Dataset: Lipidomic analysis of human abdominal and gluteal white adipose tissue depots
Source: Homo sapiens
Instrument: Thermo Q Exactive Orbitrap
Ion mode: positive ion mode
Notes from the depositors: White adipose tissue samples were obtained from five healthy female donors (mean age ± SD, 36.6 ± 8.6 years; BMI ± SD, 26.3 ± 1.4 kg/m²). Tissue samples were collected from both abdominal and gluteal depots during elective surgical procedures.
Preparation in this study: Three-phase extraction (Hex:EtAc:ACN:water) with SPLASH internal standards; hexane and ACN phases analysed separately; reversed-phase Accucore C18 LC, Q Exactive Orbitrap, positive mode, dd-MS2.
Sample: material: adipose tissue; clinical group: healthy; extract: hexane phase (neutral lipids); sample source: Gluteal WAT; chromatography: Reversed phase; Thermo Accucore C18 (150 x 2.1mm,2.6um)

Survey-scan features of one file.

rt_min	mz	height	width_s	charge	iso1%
8.19	371.102	1.2e5	21	-	-
8.19	322.186	6.4e4	107	-	-
8.19	285.298	5.3e4	35	-	-
8.24	654.248	7.9e4	11	-	-
8.24	747.535	7.3e4	85	-	-
8.24	391.830	6.3e4	141	-	-
8.24	409.272	6.0e4	149	-	-
8.28	475.379	2.1e5	37	1	32
8.28	351.100	1.8e5	205	-	-
8.28	372.136	1.1e5	480	-	-
8.28	513.336	6.6e4	27	-	-
8.28	628.498	5.8e4	168	-	-
8.28	603.535	5.0e4	32	-	-
8.28	341.269	4.7e4	16	-	-
8.28	252.997	4.4e4	16	-	-
8.33	569.365	2.3e5	21	1	39
8.33	509.325	4.8e4	16	-	-
8.37	576.466	3.7e5	21	1	36
8.37	427.358	1.5e5	13	-	-
8.37	772.615	4.7e4	29	-	-
8.37	368.220	4.6e4	16	-	-
8.42	933.776	9.1e5	13	1	62
8.42	569.386	3.3e5	19	1	31
8.42	564.430	3.2e5	19	1	31
8.42	450.347	3.0e5	11	-	-
8.42	978.834	2.3e5	11	1	63
8.42	428.365	1.9e5	11	-	-
8.42	585.359	9.2e4	13	-	-
8.42	592.461	7.6e4	11	-	-
8.42	374.063	6.7e4	197	-	-
8.42	497.425	4.7e4	16	-	-
8.42	509.876	4.6e4	24	-	-
8.46	971.732	1.7e5	11	-	-
8.46	1192.805	1.5e5	8	-	-
8.46	645.468	6.7e4	115	-	-
8.46	491.375	6.4e4	133	-	-
8.46	712.609	5.7e4	59	-	-
8.46	579.929	5.6e4	19	-	-
8.46	491.113	5.1e4	43	-	-
8.50	594.447	5.9e4	43	-	-
8.50	363.172	4.9e4	54	-	-
8.50	256.962	4.6e4	37	-	-
8.55	395.332	3.1e5	11	-	-
8.55	424.203	5.5e4	91	-	-
8.55	680.482	4.6e4	46	-	-
8.55	267.232	4.4e4	24	-	-
8.59	494.567	1.8e5	24	1	36
8.59	470.853	5.4e4	46	-	-
8.64	1199.776	3.5e5	11	-	-
8.64	448.293	5.6e4	64	-	-
8.68	698.499	9.2e4	13	-	-
8.68	453.399	5.5e4	46	-	-
8.68	561.110	4.9e4	16	-	-
8.77	409.311	3.1e5	13	-	-
8.77	511.377	8.9e4	27	-	-
8.77	429.844	4.9e4	16	-	-
8.77	332.280	4.7e4	56	-	-
8.77	564.360	4.7e4	21	-	-
8.81	422.343	2.8e5	11	-	-
8.81	261.093	5.8e4	101	-	-
8.86	363.311	5.4e4	48	-	-
8.90	438.348	6.1e5	13	1	24
8.90	416.364	4.2e5	11	-	-
8.90	744.262	2.0e5	11	-	-
8.90	825.775	5.1e4	22	-	-
8.90	270.316	5.0e4	75	-	-
8.90	300.217	4.2e4	19	-	-
8.95	469.366	2.6e5	13	-	-
8.95	431.380	6.3e4	11	-	-
8.99	383.331	1.2e5	30	-	-
8.99	447.384	1.0e5	19	-	-
8.99	450.359	6.6e4	27	-	-
8.99	750.625	6.0e4	107	-	-
8.99	747.536	5.3e4	30	-	-
8.99	429.123	5.2e4	80	-	-
8.99	510.391	5.0e4	45	-	-
8.99	907.779	4.7e4	30	-	-
8.99	460.293	4.3e4	35	-	-
9.04	281.174	7.2e4	282	-	-
9.04	479.262	6.0e4	99	-	-
9.04	449.361	6.0e4	21	-	-
9.04	402.358	5.6e4	75	-	-
9.04	638.473	5.3e4	24	-	-
9.04	494.354	4.5e4	24	-	-
9.08	607.392	3.1e5	11	-	-
9.08	652.450	2.6e5	11	-	-
9.08	482.856	5.1e4	19	-	-
9.13	301.141	6.3e5	213	-	-
9.13	255.196	4.6e4	27	-	-
9.17	586.439	3.2e5	11	-	-
9.17	349.061	6.3e4	77	-	-
9.17	386.878	5.3e4	38	-	-
9.17	306.243	4.6e4	40	-	-
9.22	283.227	5.3e4	51	-	-
9.22	521.850	5.0e4	21	-	-
9.26	760.202	3.9e5	19	1	76
9.26	640.588	2.4e5	24	1	47
9.26	546.833	6.1e4	56	-	-
9.31	647.423	6.5e5	13	-	-
9.31	355.285	5.4e5	21	1	23
9.31	738.523	4.5e5	8	-	-
9.31	710.492	3.3e5	8	-	-
9.31	558.474	2.7e5	24	1	33
9.31	383.316	2.3e5	19	-	-
9.31	464.895	8.1e4	282	-	-
9.31	378.901	5.4e4	91	-	-
9.35	547.400	7.6e5	11	1	34
9.35	569.382	6.0e5	11	1	37
9.35	592.458	1.9e5	13	-	-
9.35	862.788	6.7e4	53	-	-
9.35	586.505	6.2e4	16	-	-
9.35	525.393	5.7e4	21	-	-
9.35	651.336	5.0e4	77	-	-
9.40	918.812	1.1e5	365	-	-
9.40	371.102	7.3e4	45	-	-
9.40	780.671	5.9e4	77	-	-
9.40	497.425	5.7e4	88	-	-
9.40	692.835	5.6e4	13	-	-
9.40	268.199	5.5e4	123	-	-
9.40	274.274	5.0e4	29	-	-
9.40	638.473	5.0e4	16	-	-
9.40	522.854	4.8e4	40	-	-
9.40	730.521	4.7e4	56	-	-
9.44	485.361	1.6e5	27	-	-
9.44	368.883	1.5e5	663	-	-
9.44	554.479	1.5e5	13	-	-
9.44	559.434	1.3e5	11	-	-
9.44	370.129	7.8e4	272	-	-
9.44	560.873	5.8e4	112	-	-
9.44	503.411	5.8e4	21	-	-
9.44	284.911	5.8e4	115	-	-
9.44	368.220	4.9e4	27	-	-
9.48	445.368	1.2e6	16	1	27
9.48	468.337	9.4e5	13	1	28
9.48	460.364	7.5e4	139	-	-
9.48	504.321	5.7e4	85	-	-
9.48	509.325	5.6e4	21	-	-
9.48	616.460	5.4e4	35	-	-
9.48	363.253	5.0e4	21	-	-
9.48	318.891	4.8e4	27	-	-
9.48	482.856	4.7e4	24	-	-
9.53	493.390	2.8e5	13	-	-
9.53	427.847	8.2e4	309	-	-
9.53	295.212	5.9e4	128	-	-
9.53	792.672	5.8e4	131	-	-
9.53	482.457	5.4e4	11	-	-
9.57	607.392	4.4e5	11	-	-
9.57	652.450	3.5e5	11	-	-
9.57	624.418	3.1e5	11	-	-
9.57	629.374	2.4e5	11	-	-
9.57	893.800	1.5e5	339	1	38
9.57	273.185	7.6e4	181	-	-
9.57	513.420	6.8e4	152	-	-
9.57	494.830	6.8e4	173	-	-
9.57	502.411	6.7e4	120	-	-
9.57	315.253	5.7e4	107	-	-
9.57	754.655	5.7e4	48	-	-
9.57	300.217	5.3e4	37	-	-
9.62	747.535	5.9e4	19	-	-
9.66	460.334	1.4e6	11	-	-
9.66	461.341	8.1e5	11	1	31
9.66	474.380	5.2e4	40	-	-
9.71	767.660	6.9e4	195	-	-
9.71	652.552	6.6e4	184	-	-
9.71	433.366	5.6e4	11	-	-
9.71	572.435	5.0e4	21	-	-
9.75	907.778	6.4e4	61	-	-
9.75	285.299	5.1e4	32	-	-
9.79	562.484	8.5e4	61	-	-
9.84	539.408	2.7e5	32	1	35
9.84	606.510	2.0e5	13	-	-
9.84	555.382	6.1e4	24	-	-
9.88	410.857	9.9e4	290	-	-
9.88	758.571	8.3e4	45	-	-
9.88	638.472	6.1e4	21	-	-
9.88	401.218	5.8e4	58	-	-
9.93	580.495	1.1e5	32	-	-
9.93	692.482	1.0e5	11	-	-
9.93	664.452	1.0e5	11	-	-
9.93	363.253	5.0e4	24	-	-
9.97	522.598	2.4e5	37	1	46
9.97	647.424	1.4e5	19	1	50
9.97	513.389	5.1e4	19	-	-
10.02	818.280	2.2e5	11	-	-
10.02	476.308	7.9e4	259	-	-
10.02	450.358	6.5e4	51	-	-
10.02	561.110	6.4e4	77	-	-
10.02	373.900	5.7e4	51	-	-
10.02	371.102	5.0e4	11	-	-
10.06	519.440	1.8e5	43	1	33
10.06	317.115	7.9e4	192	-	-
10.06	354.895	7.2e4	245	-	-
10.06	446.889	6.3e4	141	-	-
10.06	285.243	6.1e4	157	-	-
10.06	614.820	5.7e4	19	-	-
10.10	447.384	1.4e5	107	-	-
10.10	424.203	6.3e4	64	-	-
10.15	335.126	4.9e5	237	1	22
10.15	452.235	5.2e4	29	-	-
10.19	299.111	1.7e5	229	-	-
